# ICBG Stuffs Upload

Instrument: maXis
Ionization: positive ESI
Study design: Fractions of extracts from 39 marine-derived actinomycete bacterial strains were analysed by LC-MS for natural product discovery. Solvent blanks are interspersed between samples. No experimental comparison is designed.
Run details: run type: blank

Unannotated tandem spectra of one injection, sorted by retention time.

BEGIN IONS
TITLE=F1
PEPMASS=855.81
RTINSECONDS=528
155.49 23
158.97 39
160.97 22
226.95 100
315.24 22
361.19 25
420.85 24
656.53 23
751.14 24
853.60 44
END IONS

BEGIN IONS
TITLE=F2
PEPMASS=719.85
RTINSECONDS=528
158.97 100
162.94 44
226.95 89
298.92 51
551.32 38
690.98 47
697.47 39
716.93 46
717.60 39
718.21 39
END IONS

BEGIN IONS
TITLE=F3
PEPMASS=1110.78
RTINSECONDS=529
158.96 58
226.95 100
362.93 64
362.97 36
430.91 74
498.89 41
566.89 38
612.05 37
634.88 47
681.94 42
END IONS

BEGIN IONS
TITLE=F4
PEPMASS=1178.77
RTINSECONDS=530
72.23 40
158.96 36
183.06 37
226.95 100
430.91 59
566.88 45
702.88 32
703.98 35
995.79 32
1138.06 41
END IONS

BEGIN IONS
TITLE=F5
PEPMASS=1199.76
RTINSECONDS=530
135.00 28
158.96 28
243.94 38
335.61 27
430.91 42
651.86 27
651.93 27
819.90 26
1040.08 27
1199.76 100
END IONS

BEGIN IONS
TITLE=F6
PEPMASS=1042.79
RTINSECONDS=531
158.99 25
226.95 100
227.95 22
294.93 36
302.20 22
362.93 48
415.38 21
430.91 72
685.44 22
894.75 22
END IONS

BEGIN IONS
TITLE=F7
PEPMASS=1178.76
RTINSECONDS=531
226.95 100
352.89 35
362.92 45
430.91 79
498.91 38
566.89 76
625.94 42
634.87 40
716.82 34
1176.16 37
END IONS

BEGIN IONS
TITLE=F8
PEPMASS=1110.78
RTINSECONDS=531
114.55 27
158.96 33
226.95 100
294.93 53
362.93 41
430.91 28
498.90 65
566.89 50
634.88 33
771.72 27
END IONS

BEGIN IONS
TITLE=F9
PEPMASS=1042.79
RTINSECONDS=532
65.86 21
226.95 100
362.92 23
380.12 18
430.91 28
497.13 18
566.88 48
629.45 25
702.89 29
970.45 18
END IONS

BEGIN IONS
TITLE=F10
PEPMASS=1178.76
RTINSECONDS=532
96.28 26
158.96 23
226.95 100
430.91 61
498.90 47
515.46 21
566.76 26
566.90 26
682.87 22
702.86 35
END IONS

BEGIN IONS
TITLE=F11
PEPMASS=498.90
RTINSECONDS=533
64.82 22
121.90 21
137.13 23
158.96 100
159.96 20
162.95 23
226.95 53
249.93 22
367.20 21
496.34 22
END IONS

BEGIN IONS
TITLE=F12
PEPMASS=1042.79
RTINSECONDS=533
158.96 15
226.95 100
285.60 12
294.93 11
296.64 11
362.92 11
430.91 39
498.90 17
566.88 24
1006.31 14
END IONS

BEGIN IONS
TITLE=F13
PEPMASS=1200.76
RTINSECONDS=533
226.95 100
227.95 43
257.11 43
301.24 45
362.92 41
381.19 40
478.03 41
925.77 40
1145.54 46
1200.79 87
END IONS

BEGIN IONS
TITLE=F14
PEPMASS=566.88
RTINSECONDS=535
90.98 28
158.96 78
161.01 16
226.95 100
228.96 18
229.08 16
230.93 16
361.14 15
536.30 16
566.70 18
END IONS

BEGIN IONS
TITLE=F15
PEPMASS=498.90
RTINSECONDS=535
109.02 28
115.40 24
158.97 100
159.96 24
176.12 27
226.95 55
271.13 27
288.12 26
417.25 27
496.33 49
END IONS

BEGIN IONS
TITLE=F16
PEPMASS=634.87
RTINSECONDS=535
48.27 19
54.52 21
128.96 20
158.96 64
226.95 100
227.95 25
228.96 30
549.36 20
574.49 23
632.89 20
END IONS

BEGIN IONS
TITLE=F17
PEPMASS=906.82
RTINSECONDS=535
56.69 10
156.98 11
158.96 31
226.95 100
228.96 12
294.94 12
362.93 48
430.92 21
607.28 11
638.42 10
END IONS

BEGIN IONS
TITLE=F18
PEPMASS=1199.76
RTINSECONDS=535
219.18 17
226.95 23
242.93 22
311.92 15
317.89 14
524.69 16
561.82 18
925.61 22
999.75 15
1199.78 100
END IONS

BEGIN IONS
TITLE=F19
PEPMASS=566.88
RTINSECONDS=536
45.58 17
123.11 15
158.96 59
226.95 100
230.94 18
276.96 14
330.88 16
468.29 17
540.65 14
564.37 17
END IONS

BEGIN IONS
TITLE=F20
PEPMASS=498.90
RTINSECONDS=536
90.98 24
123.04 20
158.96 100
159.07 19
185.81 19
197.09 23
226.95 61
270.92 26
298.90 19
343.14 19
END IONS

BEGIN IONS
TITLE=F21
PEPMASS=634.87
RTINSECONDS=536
48.59 18
90.98 28
140.31 20
158.96 87
192.43 19
226.95 100
233.08 17
290.95 18
352.89 19
365.08 18
END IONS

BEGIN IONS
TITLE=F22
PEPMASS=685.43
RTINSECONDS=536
162.94 11
164.00 11
252.90 11
384.18 13
609.43 12
668.91 11
683.54 11
683.63 14
685.43 100
685.57 16
END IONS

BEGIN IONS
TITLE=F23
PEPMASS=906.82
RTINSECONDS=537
158.96 22
226.95 100
227.96 13
294.93 16
362.93 42
430.91 62
430.97 14
498.91 13
511.41 14
830.12 14
END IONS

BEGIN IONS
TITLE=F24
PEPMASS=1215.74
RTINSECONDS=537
82.46 37
158.96 35
158.99 31
226.95 89
243.94 31
271.00 50
362.93 37
439.22 39
578.80 36
1215.74 100
END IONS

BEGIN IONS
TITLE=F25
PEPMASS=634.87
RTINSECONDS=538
66.50 16
90.98 27
158.96 72
158.99 19
226.95 100
227.95 17
273.07 17
428.34 19
619.42 18
631.38 19
END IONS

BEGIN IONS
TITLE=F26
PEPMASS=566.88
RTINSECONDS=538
158.96 55
176.97 12
197.09 12
198.25 12
226.95 100
228.95 14
268.12 15
474.91 11
506.32 12
556.30 11
END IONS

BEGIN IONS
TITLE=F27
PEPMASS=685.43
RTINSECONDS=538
226.95 27
252.88 17
664.43 18
682.43 25
683.39 21
683.62 18
685.43 100
685.52 19
685.58 23
685.63 25
END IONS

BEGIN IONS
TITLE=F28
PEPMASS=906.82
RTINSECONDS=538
158.96 29
226.95 100
294.93 14
352.73 12
362.92 25
366.89 9
371.15 10
427.33 8
430.91 24
903.67 8
END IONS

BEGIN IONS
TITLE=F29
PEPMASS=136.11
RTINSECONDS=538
80.71 29
83.60 46
106.06 48
113.62 13
120.08 100
121.08 55
122.09 46
123.98 31
136.11 62
END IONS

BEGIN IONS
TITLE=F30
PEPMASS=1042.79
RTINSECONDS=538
72.23 20
158.96 34
226.95 100
294.93 20
362.92 36
363.93 27
430.91 62
498.90 25
498.91 23
1039.85 20
END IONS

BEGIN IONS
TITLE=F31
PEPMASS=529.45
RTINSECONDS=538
158.96 30
226.94 32
459.36 28
465.29 29
482.33 26
526.29 32
529.37 26
529.42 36
529.43 30
529.45 100
END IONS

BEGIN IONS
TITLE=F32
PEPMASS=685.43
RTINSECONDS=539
158.97 32
226.95 23
375.83 20
629.08 22
681.44 21
682.52 26
683.55 25
683.60 25
685.44 100
685.54 26
END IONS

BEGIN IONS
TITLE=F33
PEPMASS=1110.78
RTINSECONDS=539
158.96 37
226.95 100
294.94 51
362.92 61
402.59 26
430.91 71
498.89 33
513.83 27
552.84 25
566.89 43
END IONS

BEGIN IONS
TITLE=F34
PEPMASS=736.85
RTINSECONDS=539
158.15 35
158.96 100
193.09 29
226.88 31
226.95 52
230.92 35
362.96 29
489.38 33
702.78 36
722.46 39
END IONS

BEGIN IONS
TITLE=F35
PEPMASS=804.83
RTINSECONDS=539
123.04 31
158.96 44
193.09 29
226.95 100
406.98 28
421.31 25
430.93 38
467.36 25
597.51 28
804.50 35
END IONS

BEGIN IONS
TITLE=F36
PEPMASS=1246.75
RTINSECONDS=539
158.97 34
226.95 100
294.94 36
362.93 32
367.23 22
430.92 48
478.74 22
499.92 28
634.88 29
904.06 24
END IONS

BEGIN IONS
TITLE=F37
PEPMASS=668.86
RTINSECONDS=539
49.42 34
86.67 34
158.96 64
226.95 100
227.95 47
259.13 37
362.92 48
537.42 33
571.49 34
667.27 41
END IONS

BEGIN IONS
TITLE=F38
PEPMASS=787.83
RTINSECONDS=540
106.95 35
122.09 34
161.05 34
224.47 39
226.95 100
242.92 39
362.91 35
399.31 34
405.22 36
787.56 66
END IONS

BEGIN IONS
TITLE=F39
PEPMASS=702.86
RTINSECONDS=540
62.36 9
90.97 15
158.96 37
226.95 100
228.95 18
230.93 14
362.93 16
699.64 11
699.96 14
700.76 10
END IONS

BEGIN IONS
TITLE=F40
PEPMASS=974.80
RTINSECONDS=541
158.96 28
226.95 100
227.96 19
294.94 14
314.69 15
362.93 53
363.93 16
395.18 13
430.91 90
498.89 13
END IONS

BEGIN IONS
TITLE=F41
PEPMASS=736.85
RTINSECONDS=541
155.66 26
158.96 100
226.95 69
253.10 25
362.93 35
389.25 25
475.43 25
546.85 29
716.47 34
736.52 40
END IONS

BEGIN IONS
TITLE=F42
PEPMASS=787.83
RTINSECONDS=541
80.20 35
158.96 57
226.95 100
243.95 31
311.93 33
357.20 34
362.93 36
757.50 34
758.43 37
764.85 34
END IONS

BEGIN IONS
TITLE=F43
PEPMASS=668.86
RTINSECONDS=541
55.64 24
122.21 24
158.96 39
226.95 100
248.14 23
311.29 22
366.90 21
399.20 29
644.12 22
654.59 33
END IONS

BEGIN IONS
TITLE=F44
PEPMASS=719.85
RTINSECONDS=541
106.95 28
154.24 26
158.97 34
226.95 100
242.92 35
348.33 24
365.19 24
476.29 34
593.09 24
716.60 28
END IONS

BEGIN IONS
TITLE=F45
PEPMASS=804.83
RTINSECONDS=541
158.96 36
185.88 23
226.95 100
251.17 31
271.10 29
273.16 25
328.54 28
362.92 34
369.19 29
738.49 26
END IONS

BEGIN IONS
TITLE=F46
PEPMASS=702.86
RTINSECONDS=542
90.97 13
103.10 9
158.96 83
159.97 10
226.95 100
361.17 9
362.93 13
670.96 10
700.68 11
702.70 9
END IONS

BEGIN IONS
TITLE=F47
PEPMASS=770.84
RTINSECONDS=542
89.24 8
158.96 47
226.95 100
230.92 9
294.94 13
311.93 8
362.93 17
701.50 7
708.98 8
750.12 8
END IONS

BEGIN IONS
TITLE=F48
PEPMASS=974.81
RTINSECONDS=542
114.24 17
158.96 39
196.66 14
226.95 100
227.95 19
294.94 42
295.93 14
362.92 56
430.91 42
498.90 19
END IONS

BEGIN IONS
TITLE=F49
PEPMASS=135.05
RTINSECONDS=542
49.90 44
92.05 44
120.08 100
121.09 88
121.13 49
END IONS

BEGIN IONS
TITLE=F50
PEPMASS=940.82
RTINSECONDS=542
158.97 35
190.25 29
226.95 100
362.93 42
365.15 28
379.91 36
430.91 57
589.85 30
770.87 30
826.72 28
END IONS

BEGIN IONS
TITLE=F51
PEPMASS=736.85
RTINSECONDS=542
103.41 28
105.76 31
145.11 29
158.96 65
226.95 100
306.29 26
331.30 27
357.91 26
366.91 28
468.24 28
END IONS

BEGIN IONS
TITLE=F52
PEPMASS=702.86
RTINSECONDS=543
54.22 4
90.98 4
96.90 6
158.96 54
158.99 13
226.95 100
271.15 5
294.95 8
362.92 6
670.45 7
END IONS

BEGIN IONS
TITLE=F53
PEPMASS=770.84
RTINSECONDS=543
158.96 48
226.95 100
228.97 14
294.94 11
362.92 10
393.32 9
409.27 9
430.91 9
767.54 10
768.61 10
END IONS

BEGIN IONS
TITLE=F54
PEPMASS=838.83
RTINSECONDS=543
81.33 10
158.96 41
161.12 9
226.95 100
243.95 9
294.95 11
296.95 10
362.92 50
386.88 8
430.91 26
END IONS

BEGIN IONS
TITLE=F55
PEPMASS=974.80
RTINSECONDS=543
90.98 10
144.93 10
158.97 44
226.95 100
294.94 23
362.92 35
430.91 39
430.96 14
498.91 20
566.89 14
END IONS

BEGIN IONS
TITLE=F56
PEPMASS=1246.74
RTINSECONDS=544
158.96 32
226.95 74
362.93 100
430.91 50
498.94 22
566.89 25
566.95 25
634.88 28
702.87 23
703.87 27
END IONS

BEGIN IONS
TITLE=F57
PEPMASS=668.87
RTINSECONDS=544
122.31 41
158.96 50
226.95 100
298.93 37
329.25 79
330.25 49
362.91 52
666.38 49
668.63 47
668.68 43
END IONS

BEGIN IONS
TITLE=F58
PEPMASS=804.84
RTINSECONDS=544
135.48 23
158.96 42
175.03 23
226.95 100
329.25 27
362.91 31
465.22 25
621.71 23
783.51 24
804.52 22
END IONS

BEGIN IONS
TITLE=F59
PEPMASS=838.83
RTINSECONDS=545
158.96 22
185.60 7
226.95 100
294.94 11
298.92 7
329.25 12
362.93 19
363.92 11
430.91 8
838.57 9
END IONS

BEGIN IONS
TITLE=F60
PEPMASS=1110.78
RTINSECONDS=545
158.96 29
226.95 100
294.94 25
362.93 64
430.91 91
465.22 27
498.89 38
500.90 18
566.89 23
669.17 25
END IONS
